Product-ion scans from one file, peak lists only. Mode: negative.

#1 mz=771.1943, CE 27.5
strong (>30%): 125.0231 137.0233 177.0185 305.0669
medium (5-30%): 57.0330 83.0125 96.9585 109.0281 121.0281 124.0154 139.0389 149.0231 151.0388 164.0104 165.0184 167.0342 179.0344 219.0656 221.0458 287.0923 435.0714 465.1214 483.0956 585.1401 603.1511 771.1932
weak (<5%): 93.0331 111.0440 123.0440 134.0364 149.0600 175.0399 177.0546 203.0353 255.0298 267.0300

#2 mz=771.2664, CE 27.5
strong (>30%): 179.0341 561.2133
medium (5-30%): 59.0116 93.0321 121.0282 123.0440 149.0234 151.0390 711.2821
weak (<5%): 109.0282 136.0153 150.0312 177.0186 267.0652 281.0819 282.0901 501.1917 562.2188

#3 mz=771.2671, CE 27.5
strong (>30%): 59.0124 515.1713 549.1770 771.2675
medium (5-30%): 61.9869 433.1284 448.1593 461.1252 463.1418 476.1490 485.1231 500.1470 508.1385
weak (<5%): 108.0200 121.0279 123.0440 136.0152 146.0361 147.0434 175.0394 179.0338 228.0425 239.0710 443.1093 475.1376 491.1717 534.1521 550.1803 711.2515

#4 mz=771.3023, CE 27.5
strong (>30%): 59.0124 561.2134 711.2825 771.3028
medium (5-30%): 93.0331 121.0283 123.0439 134.0363 136.0154 137.0230 145.0649 149.0234 151.0390 179.0340 281.0819 651.2610
weak (<5%): 109.0282 119.0487 159.0436 161.0599 163.0392 173.0600 177.0186 189.0548 190.0629 243.0660 267.0663 282.0893 295.0981 311.0929 314.0802 501.1927 529.1837 621.2482 681.2724 741.2926

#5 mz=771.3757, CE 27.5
strong (>30%): 160.0519 175.0755 329.1396
medium (5-30%): 159.0441 161.0598 177.0547 178.0626 411.2178 741.3672
weak (<5%): 121.0282 150.0309 158.0364 163.0391 164.0469 173.0599 192.0786 193.0861

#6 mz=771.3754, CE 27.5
strong (>30%): 160.0520 175.0756 329.1397
medium (5-30%): 150.0314 159.0440 161.0597 164.0468 177.0547 178.0627 411.2181 741.3635
weak (<5%): 121.0283 147.0440 158.0368 163.0391 173.0598 192.0786 193.0862

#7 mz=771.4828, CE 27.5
strong (>30%): 59.0124 203.1434 317.2484 361.2387 387.2543
medium (5-30%): 231.1387 327.2172 771.4824
weak (<5%): 119.0488 121.0282 318.2509 325.2530 343.2645

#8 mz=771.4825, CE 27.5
strong (>30%): 78.9576 152.9947 409.2363
medium (5-30%): 96.9682 299.2381 361.2388
weak (<5%): 203.1434 219.1388 317.2489

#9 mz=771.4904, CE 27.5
strong (>30%): 59.0124
medium (5-30%): 327.2177
weak (<5%): 267.1969 315.2327

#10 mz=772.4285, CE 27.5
strong (>30%): 61.9869
medium (5-30%): 577.3724 611.3602

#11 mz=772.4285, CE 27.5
strong (>30%): 61.9869
medium (5-30%): 577.3724 611.3602

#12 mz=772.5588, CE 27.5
strong (>30%): 59.0124 71.0124 89.0230 712.5379
medium (5-30%): 85.0281 101.0230 113.0231 119.0337 179.0554 225.2221 532.4741 550.4867 713.5411
weak (<5%): 143.0341 161.0445 271.2292 278.2490 296.2597

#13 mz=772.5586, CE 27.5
strong (>30%): 59.0124 89.0229 712.5389
medium (5-30%): 71.0124 89.0275 101.0228 113.0234 119.0337 125.0866 179.0554 199.0973 225.2213 271.2293 532.4745 550.4854 713.5475
weak (<5%): 64.9565 128.1698 157.0612 161.0445 195.1548

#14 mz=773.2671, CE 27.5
strong (>30%): 226.0631 285.0770 297.0769
medium (5-30%): 59.0124 71.0124 89.0230 125.0232 209.0604 225.0554 233.0658 237.0553 238.0633 241.0870 253.0872 270.0538 282.0534 293.0878 315.0881
weak (<5%): 148.0518 210.0682 221.0604 229.0503 305.0663

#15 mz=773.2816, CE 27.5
strong (>30%): 59.0124 517.1868 551.1926 773.2824
medium (5-30%): 136.0155 151.0390 309.0420 463.1388 465.1553 478.1642 502.1637
weak (<5%): 137.0234 146.0356 163.0391 175.0389 177.0546 243.0654 258.0539 281.0459 299.0921 460.1547 477.1557 487.1384 493.1897 536.1664 552.1991 713.2642

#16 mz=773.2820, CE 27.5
strong (>30%): 59.0124 551.1926 773.2856
medium (5-30%): 109.0281 121.0284 136.0153 137.0235 146.0363 151.0391 163.0393 179.0341 181.0501 338.0801 353.1034 478.1629 510.1531 517.1881 561.2128 563.1494 593.2030 713.2615
weak (<5%): 93.0332 123.0440 149.0233 150.0319 164.0469 166.0263 193.0501 229.0501 279.0654 297.0777 337.0712 463.1418 465.1539 519.1669 611.2179

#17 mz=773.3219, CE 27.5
strong (>30%): 183.0267 311.1475 329.1585 371.1689
medium (5-30%): 59.0124 71.0124 83.0125 96.9587 99.0071 101.0230 112.0151 127.1116 141.0158 151.0002 153.0161 166.9951 167.1044 169.1228 201.0371 209.1154 211.0948 227.0167 251.1262 353.1591 355.1374 373.1482 397.1480
weak (<5%): 73.0281 85.0281 113.0230 123.0053 140.0080 271.1546

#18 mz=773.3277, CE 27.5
strong (>30%): 96.9587
weak (<5%): 78.9576

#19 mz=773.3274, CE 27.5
strong (>30%): 96.9587

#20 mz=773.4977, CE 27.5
strong (>30%): 317.2483 319.2643 363.2542 387.2545
medium (5-30%): 59.0124 119.0495 203.1440 205.1601 219.1386 233.1540 301.2545 318.2529 325.2542 388.2588 773.4917
weak (<5%): 121.0284 231.1392 343.2635 361.2425 385.2403 389.2651

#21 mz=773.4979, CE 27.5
strong (>30%): 317.2485 345.2800 361.2387 389.2700
medium (5-30%): 119.0489 121.0282 315.2688 327.2694 343.2643 773.4969
weak (<5%): 261.1862 273.2223 390.2732

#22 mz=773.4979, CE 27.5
strong (>30%): 317.2485 319.2643 363.2543 387.2542
medium (5-30%): 59.0124 119.0488 121.0282 231.1750 257.1909 261.1860 325.2536 773.4979
weak (<5%): 233.1908 320.2672 364.2577 388.2584

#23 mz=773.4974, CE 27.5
strong (>30%): 317.2486 361.2388
medium (5-30%): 122.0360 135.0438
weak (<5%): 362.2411 389.2697

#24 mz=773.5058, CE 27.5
strong (>30%): 59.0124
weak (<5%): 327.2180

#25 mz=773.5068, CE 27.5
strong (>30%): 59.0124
weak (<5%): 639.4508

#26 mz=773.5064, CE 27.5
strong (>30%): 59.0124
medium (5-30%): 431.1086
weak (<5%): 387.1178 639.4479

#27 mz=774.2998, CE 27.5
strong (>30%): 161.0472 175.0503 217.0976 244.0980 245.0930 271.0249 300.0274 305.1145 307.1301 611.2361 774.2994
medium (5-30%): 99.0074 112.0027 124.0027 148.0394 159.0920 160.0392 173.0329 173.1074 189.1024 202.0880 203.0460 243.0300 247.1083 255.0299 272.0285 299.0197 301.0325 306.1224 338.1137 359.1248 396.1556 468.1771 755.1842 755.6865 756.1848

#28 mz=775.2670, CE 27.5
strong (>30%): 75.0073
medium (5-30%): 72.9917 151.0390 179.0705 375.1450
weak (<5%): 85.0281 195.0657 537.2003

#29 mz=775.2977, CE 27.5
strong (>30%): 59.0124 553.2083 775.2976
medium (5-30%): 161.0596 180.0423 195.0655 215.0714 242.0584 243.0663 257.0820 258.0892 290.0789 301.0719 315.0871 316.0954 330.1097 348.0857 362.1008 480.1786 519.2014 523.1978 745.2887
weak (<5%): 146.0362 160.0522 177.0548 193.0496 241.0495 244.0730 267.0663 271.0975 281.0816 300.0648 304.0956 314.0798 538.1870 685.2661

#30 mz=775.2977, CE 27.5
strong (>30%): 146.0361 164.0469 179.0705 595.2189 775.2971
medium (5-30%): 59.0124 135.0440 136.0153 137.0235 151.0391 161.0598 162.0312 163.0388 177.0187 178.0259 180.0416 192.0420 193.0500 195.0659 243.0665 257.0822 258.0901 290.0803 535.1975 561.2130 579.2271 727.2762 745.2889 757.2877
weak (<5%): 134.0363 147.0441 176.0474 207.0658 281.0820 522.1916 549.2109

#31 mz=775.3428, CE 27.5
strong (>30%): 96.9587
weak (<5%): 96.9206

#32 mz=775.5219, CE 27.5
strong (>30%): 59.0124

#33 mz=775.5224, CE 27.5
strong (>30%): 59.0124
medium (5-30%): 61.9871 389.2696 641.4626
weak (<5%): 345.2780 346.2831 390.2716

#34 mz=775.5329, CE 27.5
strong (>30%): 61.9869

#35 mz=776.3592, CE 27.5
strong (>30%): 776.3589
medium (5-30%): 74.0232 87.0548 96.0077 98.0234 127.0501 129.0658 143.1179 144.0767 155.1179 165.1023 180.0770 203.0821 209.0927 215.1146 220.1087 257.1255 284.1245 461.2156 746.3464
weak (<5%): 82.0283 104.0339 109.0394 112.0266 112.0390 126.0658 128.0455 137.0709 168.0774 169.0976 179.1183 186.0880 187.1080 222.1245 230.0937 239.1146

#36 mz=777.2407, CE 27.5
strong (>30%): 180.0419 195.0655
medium (5-30%): 150.0311 151.0390 152.0104 162.0311 165.0547 167.0340 177.0547 178.0262 179.0340 193.0497 387.1085 389.1244
weak (<5%): 137.0230 163.0390 176.0103 191.0347 194.0574 581.1660

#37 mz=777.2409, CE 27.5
strong (>30%): 167.0341 180.0420 195.0657 387.1091 389.1248
medium (5-30%): 150.0312 151.0392 152.0105 160.0157 162.0314 165.0548 176.0108 178.0262 191.0342 193.0499 209.0447 583.1831
weak (<5%): 124.0155 137.0232 139.0389 151.0029 153.0188 161.0232 163.0393 166.0263 177.0188 177.0544 179.0340 190.0267 205.0500 374.1004

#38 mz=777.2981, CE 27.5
strong (>30%): 151.0026 152.0104 445.2081
medium (5-30%): 71.0124 81.0331 95.0124 107.0124 108.0203 109.0281 123.0076 125.0231 153.0181 301.0719 313.0720 331.0824
weak (<5%): 65.9971 85.0282 101.0230 113.0230 161.0446 313.1667

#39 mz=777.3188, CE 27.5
strong (>30%): 83.0488 127.0388
medium (5-30%): 99.0801 111.0439 171.0290 179.1066 193.1226 271.0252 299.1137 300.0275 343.1036 741.1887
weak (<5%): 72.9917 101.0593 135.0441 175.1118 215.0191 255.0303 255.1239

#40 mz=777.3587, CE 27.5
strong (>30%): 433.1239
medium (5-30%): 122.8931 389.1342 407.1450 741.3777
weak (<5%): 214.9561 434.1289

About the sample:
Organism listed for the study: Ginkgo biloba
Acquired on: Q Exactive
Data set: Reference metabolome of Ginkgo biloba, several tissues, redundant spectra removed
